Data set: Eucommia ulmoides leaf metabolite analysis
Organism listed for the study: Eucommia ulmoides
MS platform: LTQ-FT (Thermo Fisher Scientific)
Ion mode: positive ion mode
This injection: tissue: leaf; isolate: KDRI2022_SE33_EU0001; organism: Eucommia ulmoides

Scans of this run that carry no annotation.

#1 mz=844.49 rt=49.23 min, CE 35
strong (>30%): 757.40 758.42
medium (5-30%): 533.31 551.34 745.44 825.49 826.53
weak (<5%): 534.29 552.35

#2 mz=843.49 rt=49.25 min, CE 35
strong (>30%): 757.41
medium (5-30%): 533.31 551.46 745.49 825.48

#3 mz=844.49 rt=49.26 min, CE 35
strong (>30%): 757.41
medium (5-30%): 533.34 551.35 745.48 758.44 825.50 826.48
weak (<5%): 534.35 552.35

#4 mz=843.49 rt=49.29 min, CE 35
strong (>30%): 757.37
medium (5-30%): 533.34 551.26 745.39 825.46

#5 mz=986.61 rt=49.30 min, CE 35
strong (>30%): 659.48 731.29
medium (5-30%): 497.27 569.35 729.28 825.69

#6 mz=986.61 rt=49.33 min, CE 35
strong (>30%): 659.39 731.36
medium (5-30%): 497.47 569.34 729.35 825.55

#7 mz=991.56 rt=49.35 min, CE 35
strong (>30%): 681.39 713.33
medium (5-30%): 519.33 551.31 615.32 829.48 893.52

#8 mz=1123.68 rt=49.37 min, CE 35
strong (>30%): 1065.64
medium (5-30%): 994.57 1105.68
weak (<5%): 1037.67

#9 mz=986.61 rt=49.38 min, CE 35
strong (>30%): 659.47 731.32
medium (5-30%): 497.43 569.41 729.38 825.67
weak (<5%): 347.12

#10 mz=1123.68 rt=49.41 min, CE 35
strong (>30%): 1065.63
medium (5-30%): 994.58 1105.67
weak (<5%): 1037.62

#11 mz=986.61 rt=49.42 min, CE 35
strong (>30%): 659.42 731.43
medium (5-30%): 497.45 569.38 729.34 825.65
weak (<5%): 824.90 917.39

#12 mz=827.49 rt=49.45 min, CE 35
strong (>30%): 533.29 535.28
medium (5-30%): 757.52
weak (<5%): 465.25

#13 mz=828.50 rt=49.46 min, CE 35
strong (>30%): 533.35 535.37
medium (5-30%): 465.29 534.52 536.34 757.42

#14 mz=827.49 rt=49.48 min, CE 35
strong (>30%): 533.34 535.33
medium (5-30%): 757.43
weak (<5%): 465.31

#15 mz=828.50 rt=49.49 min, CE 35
strong (>30%): 533.31 535.34 536.31
medium (5-30%): 534.29 757.40
weak (<5%): 465.26

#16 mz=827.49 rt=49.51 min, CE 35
strong (>30%): 533.32 535.29
medium (5-30%): 757.41
weak (<5%): 465.33

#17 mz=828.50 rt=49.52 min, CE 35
strong (>30%): 533.34 535.31 536.32
medium (5-30%): 534.33 757.40
weak (<5%): 465.27

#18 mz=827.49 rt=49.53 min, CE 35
strong (>30%): 533.33 535.31
medium (5-30%): 757.42
weak (<5%): 465.35

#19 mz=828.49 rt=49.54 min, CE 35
strong (>30%): 533.36 535.33
medium (5-30%): 465.30 534.35 536.33 757.41

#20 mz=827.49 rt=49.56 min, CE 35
strong (>30%): 533.31 535.29
medium (5-30%): 757.39
weak (<5%): 465.34

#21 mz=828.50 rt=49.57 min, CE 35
strong (>30%): 533.36 535.36
medium (5-30%): 465.30 534.52 536.32 757.43

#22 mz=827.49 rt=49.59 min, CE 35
strong (>30%): 533.29 535.28
medium (5-30%): 757.39
weak (<5%): 465.31

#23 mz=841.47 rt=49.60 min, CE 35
strong (>30%): 533.31 549.32 823.48
medium (5-30%): 531.37 743.42

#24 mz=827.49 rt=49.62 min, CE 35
strong (>30%): 533.32 535.30
medium (5-30%): 757.44
weak (<5%): 465.27

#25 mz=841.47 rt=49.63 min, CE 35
strong (>30%): 533.31 549.31 823.47
medium (5-30%): 531.41 743.45

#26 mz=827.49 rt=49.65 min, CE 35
strong (>30%): 533.34 535.30
medium (5-30%): 757.41
weak (<5%): 465.25

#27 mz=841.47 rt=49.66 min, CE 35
strong (>30%): 533.42 549.31 823.49
medium (5-30%): 531.32 743.50

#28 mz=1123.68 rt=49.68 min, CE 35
strong (>30%): 1065.63
medium (5-30%): 994.59 1105.67
weak (<5%): 1037.69

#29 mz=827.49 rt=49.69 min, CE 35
strong (>30%): 533.33 535.30
medium (5-30%): 465.33 757.47

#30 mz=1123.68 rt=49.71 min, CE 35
strong (>30%): 1065.62
medium (5-30%): 994.61 1105.64
weak (<5%): 1037.65

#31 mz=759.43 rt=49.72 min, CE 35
strong (>30%): 481.25 519.30
medium (5-30%): 691.41

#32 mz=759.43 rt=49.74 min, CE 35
strong (>30%): 481.25 519.30
medium (5-30%): 691.42

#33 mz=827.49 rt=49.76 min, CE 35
strong (>30%): 533.34 535.31
medium (5-30%): 757.41
weak (<5%): 465.24

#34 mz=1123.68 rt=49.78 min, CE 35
strong (>30%): 1065.60
medium (5-30%): 994.58 1105.68
weak (<5%): 1037.63

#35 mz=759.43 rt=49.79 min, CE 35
strong (>30%): 481.26 519.31
medium (5-30%): 691.49

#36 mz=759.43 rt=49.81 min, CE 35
strong (>30%): 481.24 519.36
medium (5-30%): 691.45

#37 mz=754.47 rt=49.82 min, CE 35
strong (>30%): 557.37
medium (5-30%): 297.25 335.24 447.35 489.38 495.33 501.24 539.39 575.42 701.39 719.33
weak (<5%): 521.37 633.39

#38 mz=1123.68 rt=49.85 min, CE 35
strong (>30%): 1065.61
medium (5-30%): 994.56 1105.66
weak (<5%): 1037.68

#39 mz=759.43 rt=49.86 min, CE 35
strong (>30%): 481.25 519.32
medium (5-30%): 691.41

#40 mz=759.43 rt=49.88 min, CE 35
strong (>30%): 481.22 519.36
medium (5-30%): 691.50

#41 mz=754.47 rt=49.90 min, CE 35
strong (>30%): 495.37 557.48
medium (5-30%): 297.29 335.42 471.46 489.46 501.19 507.26 539.50 554.11 556.86 575.34 610.32 633.61 683.23 701.37 719.19 735.98
weak (<5%): 499.27 521.57 529.32 737.11

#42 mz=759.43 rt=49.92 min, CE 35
strong (>30%): 481.24 519.33
medium (5-30%): 691.42

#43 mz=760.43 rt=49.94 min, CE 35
strong (>30%): 481.26 482.27 519.35 520.34
medium (5-30%): 692.52

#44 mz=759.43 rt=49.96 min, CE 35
strong (>30%): 481.24 519.30
medium (5-30%): 691.41

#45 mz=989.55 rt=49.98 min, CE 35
strong (>30%): 681.38 711.36
medium (5-30%): 519.35 549.35 827.48

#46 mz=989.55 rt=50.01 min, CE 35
strong (>30%): 681.38 711.36
medium (5-30%): 519.41 549.33 827.49

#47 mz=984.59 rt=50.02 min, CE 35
strong (>30%): 659.43 660.44 727.42 728.40 729.27 885.46 886.57 887.61 897.47 898.59
medium (5-30%): 625.47 631.30 657.54 658.73 730.49 821.58 822.61 830.68 855.65 856.71 857.51 965.80

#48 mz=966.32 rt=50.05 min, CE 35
strong (>30%): 810.85 852.89 862.67 880.52 951.97
medium (5-30%): 475.42 490.44 610.36 626.46 701.16 731.58 740.57 750.51 757.42 774.31 780.73 804.38 808.45 856.86 918.13 919.24 949.44

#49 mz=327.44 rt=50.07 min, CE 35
strong (>30%): 282.45 283.19 284.12
medium (5-30%): 133.07 147.11 160.21 177.27 186.41 215.89 221.14 227.28 247.35 251.07 259.27 271.11 281.15 309.23 310.02 318.27 318.96 319.63 321.27

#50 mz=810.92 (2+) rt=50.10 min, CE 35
strong (>30%): 679.89 736.57
medium (5-30%): 666.09 680.50 722.63 727.73 737.41 787.88 788.51 793.28 1065.52 1164.51 1165.57 1221.57 1222.71

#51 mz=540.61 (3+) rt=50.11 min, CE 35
strong (>30%): 736.36
medium (5-30%): 277.84 361.84 369.52 440.01 470.69 481.72 483.00 490.34 491.04 496.84 509.77 514.52 524.72 525.80 532.37 582.87 679.77 735.72 737.03 872.61 882.49

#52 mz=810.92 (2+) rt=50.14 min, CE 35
strong (>30%): 679.88 736.56
medium (5-30%): 666.12 680.49 722.40 723.02 727.76 737.46 787.93 788.59 793.20 1065.52 1164.53 1165.58 1221.60
weak (<5%): 994.49 1222.60

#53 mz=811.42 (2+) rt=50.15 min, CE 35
strong (>30%): 680.54 736.67
medium (5-30%): 666.20 679.93 722.72 737.50 788.20 793.24 794.06 1065.53 1164.57 1165.58 1221.58 1222.62
weak (<5%): 727.78 801.75 994.53 1066.56

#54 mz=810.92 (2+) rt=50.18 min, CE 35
strong (>30%): 680.14 736.61
medium (5-30%): 665.86 666.52 722.68 788.18 793.66 1065.49 1164.57 1165.55 1221.57 1222.59
weak (<5%): 728.06 792.97 994.48

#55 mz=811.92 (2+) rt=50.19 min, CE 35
strong (>30%): 680.29 737.01
medium (5-30%): 666.24 667.04 681.04 723.09 738.01 788.62 794.20 802.22 1066.52 1164.53 1165.54 1166.54 1222.57

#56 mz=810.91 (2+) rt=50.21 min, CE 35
strong (>30%): 679.87 736.59
medium (5-30%): 665.85 666.48 680.51 722.69 727.73 737.47 788.17 793.63 1065.49 1164.56 1165.58 1221.58
weak (<5%): 994.45 1066.49 1222.57

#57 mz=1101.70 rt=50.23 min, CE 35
strong (>30%): 665.32
medium (5-30%): 339.27 485.30 486.33 504.28 607.38 647.30 891.36 892.32 970.47 1043.47 1083.56
weak (<5%): 514.34

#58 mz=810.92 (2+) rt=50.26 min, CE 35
strong (>30%): 680.08 736.62
medium (5-30%): 665.88 666.49 722.67 788.12 793.62 1065.48 1164.56 1165.56 1221.59
weak (<5%): 728.08 1222.63

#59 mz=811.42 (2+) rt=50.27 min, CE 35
strong (>30%): 680.57 736.66
medium (5-30%): 666.16 679.90 722.73 737.51 788.17 793.22 1065.52 1164.56 1165.58 1221.59
weak (<5%): 727.79 794.07 802.06 994.46 1066.49 1222.60

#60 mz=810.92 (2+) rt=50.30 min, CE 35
strong (>30%): 736.59
medium (5-30%): 665.88 666.54 679.81 680.49 722.61 737.46 788.11 793.28 1065.54 1164.52 1165.56 1221.55
weak (<5%): 1222.58

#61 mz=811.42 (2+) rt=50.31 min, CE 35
strong (>30%): 736.65
medium (5-30%): 665.98 666.64 679.93 680.58 722.52 723.14 737.45 788.18 793.62 1065.52 1164.55 1165.56 1221.60
weak (<5%): 727.86 1222.62

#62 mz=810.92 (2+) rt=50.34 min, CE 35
strong (>30%): 679.87 736.59
medium (5-30%): 665.89 666.52 680.49 722.40 723.03 737.45 788.11 793.55 1065.50 1164.56 1165.56 1221.57 1222.61
weak (<5%): 727.71 994.48

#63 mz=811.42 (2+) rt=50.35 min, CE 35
strong (>30%): 736.63
medium (5-30%): 666.16 679.87 680.55 722.71 737.44 788.15 793.27 801.77 1065.48 1164.52 1165.59 1221.58
weak (<5%): 727.76 1222.61
